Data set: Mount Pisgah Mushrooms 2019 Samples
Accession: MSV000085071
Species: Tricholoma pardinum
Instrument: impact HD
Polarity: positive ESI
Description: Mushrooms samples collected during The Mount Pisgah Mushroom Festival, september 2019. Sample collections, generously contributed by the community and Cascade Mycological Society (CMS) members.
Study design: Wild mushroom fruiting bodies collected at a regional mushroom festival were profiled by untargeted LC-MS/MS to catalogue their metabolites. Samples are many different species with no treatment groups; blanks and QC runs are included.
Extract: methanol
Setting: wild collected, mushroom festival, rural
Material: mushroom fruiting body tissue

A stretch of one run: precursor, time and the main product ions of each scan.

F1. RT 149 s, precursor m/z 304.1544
strong (>30%): 188.0514 159.0699 146.0371 144.0584 132.0569
medium (5-30%): 205.0801 189.0546 170.0400 130.0399 72.0498

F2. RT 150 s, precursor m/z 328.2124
strong (>30%): 229.1385 215.1222 136.0519 86.0669 70.0334
medium (5-30%): 144.0208 120.0552 119.0237 110.0445 72.0494

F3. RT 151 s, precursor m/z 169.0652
strong (>30%): 169.0644 140.0236 109.0017
medium (5-30%): 139.0519 111.0181 68.9650
weak (<5%): 152.0614 141.0286 115.0286 95.0215

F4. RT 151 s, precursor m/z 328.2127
strong (>30%): 229.1383 136.0521 70.0334
medium (5-30%): 265.1413 215.1218 120.0558 119.0242 91.0254 86.0669 72.0496

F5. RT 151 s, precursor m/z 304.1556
strong (>30%): 244.1398 198.1295 159.0703 158.0952 132.0560
medium (5-30%): 188.0509 146.0378 130.0410 98.0683 86.0670

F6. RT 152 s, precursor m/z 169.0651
strong (>30%): 169.0650 140.0238 109.0019
medium (5-30%): 141.0279 139.0523 111.0175 68.9652
weak (<5%): 152.0615 110.0075 81.0030

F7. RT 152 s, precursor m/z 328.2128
strong (>30%): 229.1386 215.1224 136.0521 70.0337
medium (5-30%): 265.1415 169.1135 120.0561 119.0229 91.0249 86.0673

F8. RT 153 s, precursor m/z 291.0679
strong (>30%): 245.0589 230.0352
medium (5-30%): 291.0674 276.0440 231.0377 202.0358 198.0608 144.0574 120.0550 110.0450

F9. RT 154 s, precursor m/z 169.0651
strong (>30%): 169.0651 140.0236 109.0018
medium (5-30%): 141.0274 111.0177 68.9653
weak (<5%): 152.0609 139.0517 110.0075 81.0029

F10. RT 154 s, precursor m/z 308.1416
strong (>30%): 169.1020 151.0893 133.0771 109.0742 107.0586
medium (5-30%): 123.0928 105.0424 91.0258 85.0354 81.0402

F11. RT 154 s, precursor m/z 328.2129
strong (>30%): 215.1228 70.0332
medium (5-30%): 229.1378 216.1253 211.1262 169.1129 129.0777 120.0556 110.0443 86.0673

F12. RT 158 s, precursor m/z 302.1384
strong (>30%): 159.0699 132.0567
medium (5-30%): 170.0397 160.0732 144.0792 144.0574 142.0418 130.0406 116.0448 114.0288

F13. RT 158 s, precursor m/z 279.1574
strong (>30%): 120.0552 86.0669
medium (5-30%): 234.1688 166.0658 103.0271 69.0384
weak (<5%): 148.0166 121.0604 120.0191 87.0711

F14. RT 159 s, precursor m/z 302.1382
strong (>30%): 159.0699 144.0795 132.0572 128.0453
medium (5-30%): 170.0413 143.0950 142.0630 130.0401 86.0668 84.0509

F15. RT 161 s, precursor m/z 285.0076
strong (>30%): 155.9895 108.0177 92.0208
medium (5-30%): 283.1458 129.9923 110.0352 109.0208 93.0240
weak (<5%): 120.0555 65.0066

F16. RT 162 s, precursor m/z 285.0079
strong (>30%): 155.9896 108.0174 92.0208
medium (5-30%): 283.1502 129.9922 121.0584 120.0562 110.0340 109.0201 93.0235

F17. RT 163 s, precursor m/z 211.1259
strong (>30%): 211.1262 183.1290 154.0516 138.1042 114.0653 98.0331 70.0331
medium (5-30%): 153.0436 110.0348 72.0134

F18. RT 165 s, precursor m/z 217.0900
strong (>30%): 173.0604 155.0484 111.0176 83.0195
medium (5-30%): 217.0905 197.1101 179.0974 127.0506 113.0333 101.0326

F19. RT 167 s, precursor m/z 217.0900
strong (>30%): 173.0601 155.0483 111.0175 83.0198
medium (5-30%): 217.0892 156.0513 127.0507 113.0336 101.0323 99.0168

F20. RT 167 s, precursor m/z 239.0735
strong (>30%): 239.0755 221.1493 125.0829
medium (5-30%): 194.1375 193.1517 192.0802 120.0565 105.0442 91.0258 86.0676

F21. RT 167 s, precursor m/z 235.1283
strong (>30%): 173.0607 155.0480 111.0174 105.0066
medium (5-30%): 217.0893 174.0643 156.0523 127.0497 101.0317 83.0197

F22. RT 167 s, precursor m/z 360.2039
strong (>30%): 316.0971 215.1220 201.1053 120.0554 86.0671
medium (5-30%): 317.1016 183.0934 156.0792 141.0784 116.0448

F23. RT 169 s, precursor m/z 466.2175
strong (>30%): 177.0130 141.1042
medium (5-30%): 319.1579 301.1472 231.0276 179.0279 162.0006 145.0374 139.0884 130.0257

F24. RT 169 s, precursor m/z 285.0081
strong (>30%): 155.9893 108.0177 92.0209
medium (5-30%): 241.1184 180.1187 156.9919 129.9922 110.0341 109.0210
weak (<5%): 198.0609

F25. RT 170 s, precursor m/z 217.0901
strong (>30%): 173.0606 155.0485 113.0334 111.0177 83.0195
medium (5-30%): 160.0181 156.0515 127.0509 101.0325 99.0162

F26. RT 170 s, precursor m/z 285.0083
strong (>30%): 155.9895 108.0176 92.0209
medium (5-30%): 238.1648 180.1187 129.9925 110.0335
weak (<5%): 240.1800 109.0209 65.0063

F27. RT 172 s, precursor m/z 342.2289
strong (>30%): 229.1392 86.0672 70.0335
medium (5-30%): 231.1549 230.1420 185.1454 183.1293 168.1537 116.0448 72.0493

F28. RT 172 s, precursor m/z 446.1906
strong (>30%): 233.0430 215.1220 187.1248 179.0287 162.0000 157.1125 147.0217 139.0881 130.0255 86.0670

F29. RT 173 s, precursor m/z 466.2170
strong (>30%): 233.0432 179.0286 162.0005 139.0883
medium (5-30%): 308.0795 177.0129 143.9886 141.1041 130.0255 75.9906

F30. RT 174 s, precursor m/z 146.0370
strong (>30%): 118.0393 117.0316 91.0254
medium (5-30%): 119.0424 92.0290 90.0174
weak (<5%): 89.0088 65.0063

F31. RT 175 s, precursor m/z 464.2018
strong (>30%): 233.0434 179.0287 162.0008 139.0884
medium (5-30%): 308.0805 143.9883 142.0089 140.0919 130.0254 75.9907

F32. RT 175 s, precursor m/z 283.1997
strong (>30%): 238.1647 70.0336
medium (5-30%): 281.1732 240.1794 239.1687 235.1623 196.1154 182.0995 168.1181 150.1044

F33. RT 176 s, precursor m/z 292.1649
strong (>30%): 136.0379
medium (5-30%): 292.1655 147.0410 146.0372 120.0556 118.0390 91.0249
weak (<5%): 146.0750 143.0612 137.0254

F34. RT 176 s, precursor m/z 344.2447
strong (>30%): 307.1571 251.0920 185.1458 86.0669 72.0493
medium (5-30%): 265.1064 240.1804 225.0742 211.0588 173.0395

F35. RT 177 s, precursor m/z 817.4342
strong (>30%): 817.4326 459.2558 431.2116 401.2342 201.1046 199.0920 197.1115 173.1092 169.0760 86.0667

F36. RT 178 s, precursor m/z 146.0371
strong (>30%): 118.0390 117.0318 91.0255
medium (5-30%): 144.0581 129.0469 123.9891 119.0432 103.0271 92.0279 90.0157

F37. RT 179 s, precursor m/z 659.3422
strong (>30%): 657.3602 657.2832 460.2595 459.2566 327.1918 242.0983 183.1292
medium (5-30%): 197.1106 169.1125 70.0336

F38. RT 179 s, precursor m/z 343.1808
strong (>30%): 300.1022
medium (5-30%): 290.1161 270.1950 263.0931 240.1806 226.1154 225.0744 223.0575 173.0384 86.0674

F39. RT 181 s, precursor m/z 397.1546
strong (>30%): 136.0380
medium (5-30%): 268.0905 148.0392 137.0400 130.0406

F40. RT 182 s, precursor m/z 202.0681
strong (>30%): 183.0478 156.0574 155.0488 154.0430
medium (5-30%): 185.0487 184.0539 182.0421 167.0510 141.0333 128.0376

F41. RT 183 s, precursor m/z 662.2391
strong (>30%): 662.2383 660.2226 587.2022 533.1907 515.1796 430.1635 414.1663 412.1533 145.0372
medium (5-30%): 384.1669

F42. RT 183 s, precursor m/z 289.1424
strong (>30%): 287.0430 136.0377
medium (5-30%): 186.1082 169.0585 164.9972 152.9963 144.0217 130.0406 121.0026 120.0547

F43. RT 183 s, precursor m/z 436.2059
strong (>30%): 187.0963 162.0005
medium (5-30%): 361.1719 290.1312 163.0034 159.0689 143.9883 115.9914 111.0901 86.0677

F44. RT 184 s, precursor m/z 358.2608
strong (>30%): 356.2387 314.1180 199.1625 86.0668
medium (5-30%): 355.2360 325.1938 305.1425 211.0587 202.0886 201.0490

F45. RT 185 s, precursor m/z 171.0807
strong (>30%): 107.0580 91.0253 83.0557 81.0402 79.0245
medium (5-30%): 128.0372 115.0282 105.0428 97.0735 83.0188

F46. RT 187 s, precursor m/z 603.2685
strong (>30%): 415.1579 263.0670 245.0550
medium (5-30%): 416.1618 378.1579 312.1752 311.1719 264.0695 246.0589 227.0436

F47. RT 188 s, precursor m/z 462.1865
strong (>30%): 177.0130 162.0008
medium (5-30%): 233.0426 231.0285 230.1051 179.0280 178.0155 131.0209 130.0257 86.0674

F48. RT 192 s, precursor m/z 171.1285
strong (>30%): 72.0131
medium (5-30%): 171.1286 89.0420 83.0557
weak (<5%): 73.0163

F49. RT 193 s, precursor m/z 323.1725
strong (>30%): 323.1735
medium (5-30%): 321.1580 286.1689 276.1835 166.0529 164.0863
weak (<5%): 305.1645 137.0373 119.0592 105.0430

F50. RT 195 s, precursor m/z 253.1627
strong (>30%): 253.1628
medium (5-30%): 191.1375 145.0782 135.0572 131.0593 119.0592 107.0577 105.0435 95.0579 93.0426

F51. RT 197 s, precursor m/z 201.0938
strong (>30%): 95.0574
medium (5-30%): 185.1002 184.0928 137.0727 119.0602 109.0742 93.0412 91.0259 81.0393 67.0216

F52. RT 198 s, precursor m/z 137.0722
strong (>30%): 91.0257
medium (5-30%): 137.0730 105.0183 95.0554 95.0212 93.0410 81.0399 79.0226 77.0084 67.0218

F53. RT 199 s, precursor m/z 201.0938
strong (>30%): 185.1000 184.0928 95.0573 93.0415 91.0250
medium (5-30%): 119.0602 109.0746 79.0213 71.0184 67.0224

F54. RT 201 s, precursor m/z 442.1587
strong (>30%): 440.2576 439.2597 439.2231 408.0301 326.1480 226.1626 193.0493 167.0313 152.0845 86.0664

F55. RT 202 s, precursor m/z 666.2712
strong (>30%): 274.0910 199.0535 145.0379
medium (5-30%): 648.2558 646.2427 519.2140 357.1433 339.1325 326.1782 256.0779

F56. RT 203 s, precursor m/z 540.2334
strong (>30%): 339.1107
medium (5-30%): 538.2634 537.3005 537.2629 522.2280 496.3173 368.2136 350.2049 340.1135 137.0362

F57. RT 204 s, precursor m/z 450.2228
strong (>30%): 450.2229
medium (5-30%): 448.2078 407.2265 287.1903
weak (<5%): 447.2333 293.1986 186.1303 137.0718 128.0457 110.0436

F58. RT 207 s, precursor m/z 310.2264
strong (>30%): 310.2263 292.2150 138.1041
medium (5-30%): 293.2182 290.1997 272.1880 264.2188
weak (<5%): 274.2042 264.1828 139.1086

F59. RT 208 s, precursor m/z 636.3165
strong (>30%): 293.1993
medium (5-30%): 505.2332 487.2241 308.0789 294.2024 179.0287 155.0846 151.0894 139.0882 115.0610

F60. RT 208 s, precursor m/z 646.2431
strong (>30%): 630.2481 557.2288 555.2145 503.2179 501.2022 483.1908 398.1715 380.1611 357.1441
medium (5-30%): 339.1322

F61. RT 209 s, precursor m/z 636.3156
strong (>30%): 293.1991
medium (5-30%): 505.2335 308.0802 294.2030 227.1231 179.0281 155.0844 151.0896 139.0884 115.0607

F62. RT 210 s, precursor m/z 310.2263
strong (>30%): 310.2266 292.2152
medium (5-30%): 308.2126 293.2202 290.2004 264.2191 192.1193 121.0399 80.0205
weak (<5%): 274.2036

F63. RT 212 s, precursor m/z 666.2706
strong (>30%): 274.0899 199.0538 145.0381
medium (5-30%): 339.1324 327.1812 326.1776 324.1686 306.1491 256.0783 130.0253

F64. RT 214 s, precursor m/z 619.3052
strong (>30%): 601.2943 490.2409 489.2383 471.2275
medium (5-30%): 602.2972 540.0057 472.2303 453.2162 355.1280 149.0520

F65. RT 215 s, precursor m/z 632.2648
strong (>30%): 632.2646 557.2316 503.2177 485.2064 400.1867 382.1767 357.1441 339.1307
medium (5-30%): 401.1899 297.0436

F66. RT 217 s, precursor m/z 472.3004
strong (>30%): 341.2018 323.1904 239.0911
medium (5-30%): 470.2794 469.2835 452.2502 342.2054 324.1948 309.1736 225.0765

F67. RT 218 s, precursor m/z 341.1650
strong (>30%): 323.1527 305.1423 287.1309 265.0722 263.0925 249.0763 239.0913 225.0743 211.0582 173.0388

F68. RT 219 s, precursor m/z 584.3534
strong (>30%): 184.0542
medium (5-30%): 584.3546 582.3230 581.3601 581.3256 534.3152 466.2522 412.2048 185.0583 104.0799

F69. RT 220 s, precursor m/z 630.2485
strong (>30%): 503.2177 357.1425 339.1315 293.1612
medium (5-30%): 485.2034 380.1589 365.1579 337.2263 307.1576 289.1298

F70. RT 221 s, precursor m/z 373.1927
strong (>30%): 357.1599 339.1499 311.1527 293.1414 283.0834 271.0830 269.0674 257.0661 253.0711 213.0371

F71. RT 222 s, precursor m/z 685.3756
strong (>30%): 325.1697 307.1579 297.1736 243.1236
medium (5-30%): 343.1818 326.1732 265.1091 213.0743 199.0573 173.0392

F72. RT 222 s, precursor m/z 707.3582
strong (>30%): 365.1647
medium (5-30%): 383.1754 366.1682
weak (<5%): 707.3562 705.3757 384.1783 369.2183 367.1712 365.0973 317.2005

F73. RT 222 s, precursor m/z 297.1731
strong (>30%): 284.0555 213.0739 200.1468 199.0565 173.0396
medium (5-30%): 295.1750 201.0730 161.0388 154.1369 145.0787

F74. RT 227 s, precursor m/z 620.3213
strong (>30%): 599.2788 488.2253 487.2220 469.2110 179.0287 162.0010
medium (5-30%): 600.2809 540.0042 295.2146 277.2037

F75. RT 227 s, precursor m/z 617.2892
strong (>30%): 599.2791 488.2266 487.2222 469.2120
medium (5-30%): 615.2714 600.2821 540.0046 471.2422 179.0288 161.9999

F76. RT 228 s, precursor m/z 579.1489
strong (>30%): 287.0432 131.0249
medium (5-30%): 577.3322 288.0467 275.0786 149.0370 132.0283 103.0269
weak (<5%): 576.3252 353.2203

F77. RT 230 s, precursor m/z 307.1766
strong (>30%): 307.1765
medium (5-30%): 247.1178 171.0973 171.0016 159.0958 145.0768 143.0617 119.0607 107.0580 91.0248

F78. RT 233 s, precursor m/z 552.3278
strong (>30%): 184.0538
medium (5-30%): 552.3251 550.3163 549.3065 185.0576 104.0800
weak (<5%): 534.3156 307.1574 124.9753 86.0665

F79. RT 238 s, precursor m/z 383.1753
strong (>30%): 383.1754 182.1346
medium (5-30%): 368.2145 366.1445 266.0499 256.0668 254.0497 240.0343 214.0150 183.1387

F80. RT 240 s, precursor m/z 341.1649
strong (>30%): 341.1669 323.1551 305.1431 298.1685 239.0908 225.0754 211.0587 201.0749 199.0559 173.0400

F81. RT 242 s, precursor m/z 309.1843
strong (>30%): 291.1619 275.1510 253.1076 249.1497 235.0956 221.1153 193.0815 137.0727 105.0432 95.0574

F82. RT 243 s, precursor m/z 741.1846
strong (>30%): 147.0214
medium (5-30%): 411.1714 353.2210 287.0425 165.0334 148.0247
weak (<5%): 354.2249 351.2043 288.0457 119.0236

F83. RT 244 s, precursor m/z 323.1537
strong (>30%): 307.1578 305.1420 287.1303 264.1007 261.1143 251.0920 225.0748 223.0594 211.0579 173.0394

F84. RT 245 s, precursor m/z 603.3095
strong (>30%): 585.2979 474.2463 473.2427
medium (5-30%): 586.3018 471.2253 455.2307 357.1445 339.1317 307.1582 115.0607

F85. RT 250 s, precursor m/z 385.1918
strong (>30%): 385.1910 383.2325
medium (5-30%): 366.1603 321.1733 309.1730 280.0599 233.1137 195.0960 107.0588 107.0225

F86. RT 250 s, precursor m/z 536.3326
strong (>30%): 184.0539
medium (5-30%): 518.3212 185.0574 104.0798
weak (<5%): 519.3248 500.3096 124.9749 86.0669

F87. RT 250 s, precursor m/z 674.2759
strong (>30%): 539.2197 485.2069 467.1952 382.1760 313.2053
medium (5-30%): 383.1806 367.2375 366.1799 356.1596 227.1279

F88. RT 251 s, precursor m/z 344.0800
strong (>30%): 312.0526 266.0444 196.9820
medium (5-30%): 314.0503 313.0565 293.1985 268.0420 267.0470 212.9773 198.9790

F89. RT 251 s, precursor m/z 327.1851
strong (>30%): 307.1580 289.1469 271.1347 265.1078 251.0929 227.1275 223.0588 173.0395 157.0431
medium (5-30%): 155.0634

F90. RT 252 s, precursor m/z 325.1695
strong (>30%): 307.1579 289.1463 271.1349 265.1085 251.0919 247.0968 237.0752 225.0747 223.0590 173.0393

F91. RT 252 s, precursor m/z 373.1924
strong (>30%): 337.1701 287.1308
medium (5-30%): 338.1732 319.1591 305.1421 295.1207 281.1044 263.0929 249.0763 203.0529

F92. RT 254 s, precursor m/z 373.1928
strong (>30%): 337.1699 287.1309 249.0769
medium (5-30%): 338.1738 305.1418 295.1211 288.1345 281.1052 263.0929 203.0529

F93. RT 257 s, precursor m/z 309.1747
strong (>30%): 309.1742 253.1088 227.0907 225.0747 213.0748 211.0579 193.1040 173.0389 161.0376 151.0891

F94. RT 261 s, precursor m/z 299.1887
strong (>30%): 299.1889 145.0784
medium (5-30%): 284.1647 197.1145 169.0804 147.0941 146.0820 131.0612
weak (<5%): 171.0962 159.0953

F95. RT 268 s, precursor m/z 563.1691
strong (>30%): 309.0646 291.0531
medium (5-30%): 561.3384 310.0677 292.0566 263.0568 91.0255
weak (<5%): 293.0605 264.0614 215.0174

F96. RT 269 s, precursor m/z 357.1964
strong (>30%): 357.1958 339.1871 326.0689 280.0596 227.0913 196.9823 153.0330
medium (5-30%): 327.0728 312.1854 225.0726

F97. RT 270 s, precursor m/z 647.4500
strong (>30%): 335.2098
medium (5-30%): 337.2241 336.2134 334.1974 333.1940
weak (<5%): 338.2287

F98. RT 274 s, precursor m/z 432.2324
strong (>30%): 135.0565 119.0600
medium (5-30%): 136.0600 129.0300 120.0632 107.0585
weak (<5%): 147.0424 111.0175 105.0428 91.0250

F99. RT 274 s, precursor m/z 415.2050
strong (>30%): 119.0600
medium (5-30%): 135.0566 135.0200 120.0633 107.0591
weak (<5%): 133.0413 129.0302 91.0249

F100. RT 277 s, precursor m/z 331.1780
strong (>30%): 331.1779 329.0920 314.0680
medium (5-30%): 315.0723 286.0714 147.0938 131.0613 107.0587 95.0571 93.0411

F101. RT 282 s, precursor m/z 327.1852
strong (>30%): 314.0674 313.0599 285.0630
medium (5-30%): 315.0705 299.0435 296.0565 286.0689 284.0556 225.0749
weak (<5%): 211.0581

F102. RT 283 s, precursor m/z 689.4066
strong (>30%): 357.1945 329.1624 318.2081 301.2050 289.2044 276.1593
medium (5-30%): 319.2119 302.2079 290.2082 277.1626

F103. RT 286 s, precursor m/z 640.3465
strong (>30%): 556.3020 337.2644 188.0728
medium (5-30%): 557.3051 538.2911 338.2680 333.1943 220.0201 140.0475 122.0353

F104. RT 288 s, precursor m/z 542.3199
strong (>30%): 483.2447 337.2646 184.0542 146.9591
medium (5-30%): 542.3199 484.2482 359.2473 338.2679 86.0671
weak (<5%): 95.0574

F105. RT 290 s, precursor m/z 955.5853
strong (>30%): 478.2892 337.2646
medium (5-30%): 479.2923 461.2813 460.2783 338.2679 306.2683
weak (<5%): 480.2953 417.2343 216.0467

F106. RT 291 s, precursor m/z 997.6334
strong (>30%): 520.3377
medium (5-30%): 522.3440 521.3411 502.3266 184.0542 104.0798

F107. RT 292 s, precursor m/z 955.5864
strong (>30%): 542.3182 520.3375 104.0800
medium (5-30%): 799.4870 798.9793 543.3222 539.3118 521.3406 483.2442 184.0540

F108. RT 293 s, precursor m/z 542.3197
strong (>30%): 483.2448 104.0800
medium (5-30%): 542.3196 484.2483 337.2648 184.0542 146.9591 86.0672
weak (<5%): 485.2512 338.2681

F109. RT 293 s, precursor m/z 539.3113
strong (>30%): 483.2451 104.0799
medium (5-30%): 484.2486 337.2646 146.9592
weak (<5%): 539.3101 502.3273 184.0549 86.0671

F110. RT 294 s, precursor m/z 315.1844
strong (>30%): 187.0928
medium (5-30%): 315.1844 282.0773 271.1924 215.1261 213.1107 199.0937 188.0962 171.0601 131.0611

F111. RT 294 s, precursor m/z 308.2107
strong (>30%): 164.0862
medium (5-30%): 290.1994 262.2042 192.1198 165.0894 138.1040 107.0589
weak (<5%): 293.1995 125.0716 97.0730

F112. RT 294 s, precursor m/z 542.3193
strong (>30%): 484.2489 483.2448 104.0799
medium (5-30%): 542.3163 457.2288 382.3242 337.2654 207.0354 184.0542 146.9593

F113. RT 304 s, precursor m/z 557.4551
strong (>30%): 557.4546
medium (5-30%): 539.4448 521.4337 317.2370 303.2212 175.1278 161.1109 145.0787 119.0596 95.0571

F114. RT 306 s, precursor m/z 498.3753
strong (>30%): 498.3757 236.1339
medium (5-30%): 481.3680 480.3645 237.1372
weak (<5%): 144.0791

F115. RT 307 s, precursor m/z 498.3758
strong (>30%): 498.3759 236.1341
medium (5-30%): 481.3679 480.3648 237.1371 144.0790

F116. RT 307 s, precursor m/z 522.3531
strong (>30%): 184.0540
medium (5-30%): 522.3528 433.2867 185.0572 124.9749 104.0799
weak (<5%): 520.3477 504.3432 434.2909 86.0670

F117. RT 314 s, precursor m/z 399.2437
strong (>30%): 199.0547 101.0689 98.9566
medium (5-30%): 151.0898 142.9868 133.0775 124.9761 123.0898 121.0758 83.0553

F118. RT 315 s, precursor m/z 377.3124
strong (>30%): 375.2957 375.2454 345.1941 337.1999 313.1671 253.1792 159.0942 157.0785 109.0736 95.0574
